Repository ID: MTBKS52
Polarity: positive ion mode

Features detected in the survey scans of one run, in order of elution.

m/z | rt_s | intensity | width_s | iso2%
547.507 | 1032 | 3.8e1 | 9 | -
561.508 | 1032 | 3.7e1 | 4 | -
573.514 | 1032 | 3.4e1 | 4 | -
421.335 | 1032 | 2.9e1 | 7 | -
532.481 | 1032 | 2.3e1 | 5 | -
366.328 | 1032 | 1.5e1 | 6 | -
149.025 | 1032 | 1.2e1 | 5 | -
704.680 | 1033 | 5.0e1 | 9 | -
663.653 | 1033 | 5.0e1 | 5 | -
575.536 | 1033 | 3.8e1 | 8 | -
685.210 | 1033 | 2.1e1 | 6 | -
495.463 | 1033 | 2.1e1 | 6 | -
623.630 | 1034 | 5.2e1 | 4 | -
661.640 | 1034 | 4.8e1 | 17 | -
551.529 | 1034 | 4.1e1 | 4 | -
611.623 | 1034 | 3.5e1 | 4 | -
103.959 | 1034 | 2.6e1 | 7 | -
494.470 | 1034 | 2.3e1 | 4 | -
528.556 | 1034 | 2.1e1 | 4 | -
642.595 | 1034 | 4.7e1 | 6 | -
217.108 | 1034 | 3.8e1 | 16 | -
684.628 | 1034 | 3.6e1 | 4 | -
673.636 | 1034 | 3.4e1 | 5 | -
523.493 | 1034 | 2.6e1 | 5 | -
933.531 | 1034 | 2.0e1 | 4 | -
643.594 | 1035 | 4.6e1 | 15 | -
716.700 | 1035 | 3.9e1 | 8 | -
645.597 | 1035 | 3.9e1 | 5 | -
406.336 | 1035 | 3.6e1 | 11 | -
724.690 | 1035 | 3.3e1 | 5 | -
569.580 | 1035 | 2.9e1 | 3 | -
545.487 | 1035 | 2.9e1 | 6 | -
542.565 | 1035 | 2.5e1 | 8 | -
415.298 | 1035 | 2.0e1 | 8 | -
158.970 | 1035 | 1.8e1 | 6 | -
541.438 | 1035 | 1.8e1 | 5 | -
588.552 | 1035 | 4.9e1 | 11 | -
419.324 | 1035 | 4.4e1 | 4 | -
746.727 | 1035 | 2.8e1 | 4 | -
440.368 | 1035 | 2.3e1 | 7 | -
698.222 | 1035 | 2.3e1 | 5 | -
147.937 | 1035 | 1.3e1 | 8 | -
623.618 | 1036 | 5.1e1 | 4 | -
652.674 | 1036 | 4.9e1 | 6 | -
574.530 | 1036 | 4.7e1 | 16 | -
682.656 | 1036 | 4.4e1 | 5 | -
539.532 | 1036 | 4.1e1 | 18 | -
959.586 | 1036 | 3.6e1 | 3 | -
960.573 | 1036 | 2.8e1 | 3 | -
519.451 | 1036 | 2.3e1 | 6 | -
717.717 | 1036 | 1.9e1 | 7 | -
670.619 | 1036 | 3.9e1 | 9 | -
584.619 | 1036 | 3.0e1 | 10 | -
639.560 | 1036 | 2.9e1 | 3 | -
558.502 | 1036 | 2.8e1 | 6 | -
391.294 | 1036 | 2.3e1 | 3 | -
501.386 | 1036 | 2.3e1 | 5 | -
466.422 | 1036 | 1.8e1 | 4 | -
490.425 | 1036 | 1.7e1 | 5 | -
502.434 | 1036 | 1.5e1 | 8 | -
527.539 | 1036 | 1.5e1 | 5 | -
524.515 | 1037 | 4.7e1 | 5 | -
561.523 | 1037 | 4.1e1 | 4 | -
684.644 | 1037 | 3.7e1 | 4 | -
557.471 | 1037 | 3.1e1 | 4 | -
661.515 | 1037 | 2.3e1 | 4 | -
729.685 | 1037 | 2.1e1 | 4 | -
697.656 | 1037 | 2.0e1 | 5 | -
170.099 | 1037 | 1.2e1 | 5 | -
702.678 | 1037 | 5.3e1 | 3 | -
570.589 | 1037 | 3.6e1 | 4 | -
641.584 | 1037 | 3.4e1 | 5 | -
528.436 | 1037 | 2.4e1 | 3 | -
761.592 | 1037 | 2.3e1 | 5 | -
112.090 | 1037 | 2.2e1 | 6 | -
504.454 | 1037 | 2.2e1 | 3 | -
407.333 | 1037 | 1.8e1 | 9 | -
304.981 | 1037 | 1.4e1 | 10 | -
574.537 | 1038 | 4.9e1 | 6 | -
522.509 | 1038 | 4.5e1 | 12 | -
686.645 | 1038 | 4.4e1 | 7 | -
677.679 | 1038 | 3.5e1 | 6 | -
571.480 | 1038 | 3.4e1 | 3 | -
613.538 | 1038 | 3.3e1 | 7 | -
339.351 | 1038 | 2.9e1 | 6 | -
691.508 | 1038 | 2.6e1 | 6 | -
545.477 | 1038 | 2.5e1 | 3 | -
136.024 | 1038 | 1.8e1 | 5 | -
522.500 | 1038 | 4.4e1 | 9 | -
640.591 | 1038 | 3.9e1 | 3 | -
146.985 | 1038 | 3.7e1 | 16 | -
489.348 | 1038 | 3.2e1 | 3 | -
102.092 | 1038 | 3.1e1 | 17 | -
546.491 | 1038 | 3.0e1 | 2 | -
506.464 | 1038 | 2.4e1 | 3 | -
569.474 | 1038 | 2.2e1 | 7 | -
111.021 | 1038 | 1.0e1 | 7 | -
565.544 | 1039 | 4.7e1 | 9 | -
587.531 | 1039 | 4.2e1 | 10 | -
657.610 | 1039 | 4.0e1 | 13 | -
